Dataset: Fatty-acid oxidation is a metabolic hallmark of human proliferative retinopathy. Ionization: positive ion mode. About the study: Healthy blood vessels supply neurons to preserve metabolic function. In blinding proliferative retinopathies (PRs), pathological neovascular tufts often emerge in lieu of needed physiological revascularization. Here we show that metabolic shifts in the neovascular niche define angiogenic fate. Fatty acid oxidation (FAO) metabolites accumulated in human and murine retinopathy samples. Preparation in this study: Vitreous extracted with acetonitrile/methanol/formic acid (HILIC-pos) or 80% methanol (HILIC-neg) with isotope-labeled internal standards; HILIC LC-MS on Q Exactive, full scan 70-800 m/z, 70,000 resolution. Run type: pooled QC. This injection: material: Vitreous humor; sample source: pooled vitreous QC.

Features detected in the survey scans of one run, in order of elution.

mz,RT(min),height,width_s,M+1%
578.216,8.15,1.3e5,5,34
427.080,8.16,1.7e5,4,-
76.076,8.17,1.6e6,2,-
184.986,8.17,4.2e5,12,-
250.178,8.17,1.0e5,14,-
140.107,8.17,9.8e4,17,-
254.137,8.17,9.3e4,5,-
496.138,8.18,2.2e5,3,-
160.035,8.19,8.2e5,2,5
328.086,8.19,1.7e5,3,-
125.108,8.19,1.6e5,4,-
173.081,8.19,1.2e5,39,-
327.016,8.19,1.1e5,7,-
151.097,8.19,9.6e4,15,-
117.074,8.20,1.6e6,5,2
149.024,8.20,6.8e5,6,-
297.080,8.20,9.0e4,3,-
176.009,8.21,1.6e5,4,-
296.010,8.21,1.0e5,4,-
217.107,8.22,5.4e5,5,-
98.058,8.22,8.2e4,5,-
242.926,8.25,1.3e5,9,-
164.930,8.25,1.2e5,11,-
214.095,8.25,8.7e4,13,-
124.087,8.26,1.4e6,2,-
149.024,8.27,7.8e5,6,-
217.130,8.27,2.5e5,4,11
142.948,8.27,8.7e4,12,-
268.052,8.28,1.3e6,4,8
274.060,8.28,8.2e4,5,-
290.161,8.28,9.8e5,5,15
252.078,8.28,6.3e5,5,11
217.107,8.28,5.7e5,3,-
226.952,8.28,3.2e5,9,-
302.161,8.28,9.0e4,5,-
141.959,8.29,1.6e6,5,-
186.113,8.29,1.3e6,2,-
184.986,8.29,7.1e5,7,-
186.106,8.29,2.4e5,4,-
274.086,8.29,1.4e5,4,16
214.086,8.29,9.6e4,4,-
157.084,8.30,9.1e4,9,-
132.077,8.31,9.3e5,2,-
202.119,8.31,2.2e5,20,-
158.964,8.31,1.4e5,10,-
186.113,8.32,1.6e6,3,9
83.060,8.32,4.6e5,14,-
90.977,8.32,1.6e5,13,-
136.048,8.34,1.7e6,2,-
118.065,8.34,6.9e5,63,-
152.022,8.34,6.7e5,2,-
176.041,8.35,4.3e5,2,-
114.066,8.35,6.9e5,2,-
206.140,8.35,3.0e5,11,-
213.160,8.35,9.6e4,19,-
214.096,8.35,8.5e4,6,-
137.071,8.36,1.1e6,4,-
312.016,8.36,9.6e4,4,-
132.074,8.37,8.8e5,3,-
132.073,8.37,3.6e5,4,-
155.056,8.37,2.1e5,4,-
253.984,8.37,1.3e5,5,-
171.030,8.37,9.0e4,4,-
176.041,8.38,1.4e6,4,5
152.022,8.38,1.1e6,5,5
217.108,8.38,6.8e5,11,-
192.015,8.38,3.4e5,4,-
276.181,8.38,1.8e5,4,-
72.081,8.38,1.4e5,18,-
460.163,8.38,1.1e5,4,-
132.817,8.38,1.0e5,2,-
419.317,8.38,8.5e4,2,-
263.147,8.39,1.2e6,4,9
307.111,8.39,1.0e6,4,8
416.199,8.39,4.0e5,3,17
438.181,8.39,3.2e5,3,-
329.093,8.39,2.9e5,4,-
115.050,8.39,1.4e5,3,-
341.049,8.39,1.2e5,3,-
339.048,8.39,9.8e4,3,-
177.075,8.39,9.4e4,5,-
131.343,8.39,9.0e4,4,-
286.126,8.39,8.6e4,4,-
114.066,8.40,1.6e6,5,-
248.164,8.40,4.5e5,12,18
232.002,8.40,9.1e4,4,-
214.085,8.41,1.1e5,18,-
125.084,8.41,8.2e4,7,-
159.077,8.42,1.4e6,4,7
176.103,8.42,1.1e6,3,6
198.085,8.42,4.5e5,4,13
220.067,8.42,2.2e5,5,-
113.071,8.42,1.1e5,5,-
143.959,8.42,6.7e5,7,-
186.981,8.42,6.1e5,8,-
140.996,8.42,5.6e5,8,-
240.102,8.43,2.3e5,5,14
249.174,8.43,1.5e5,10,-
214.095,8.43,8.9e4,3,-
399.348,8.43,8.1e4,27,-
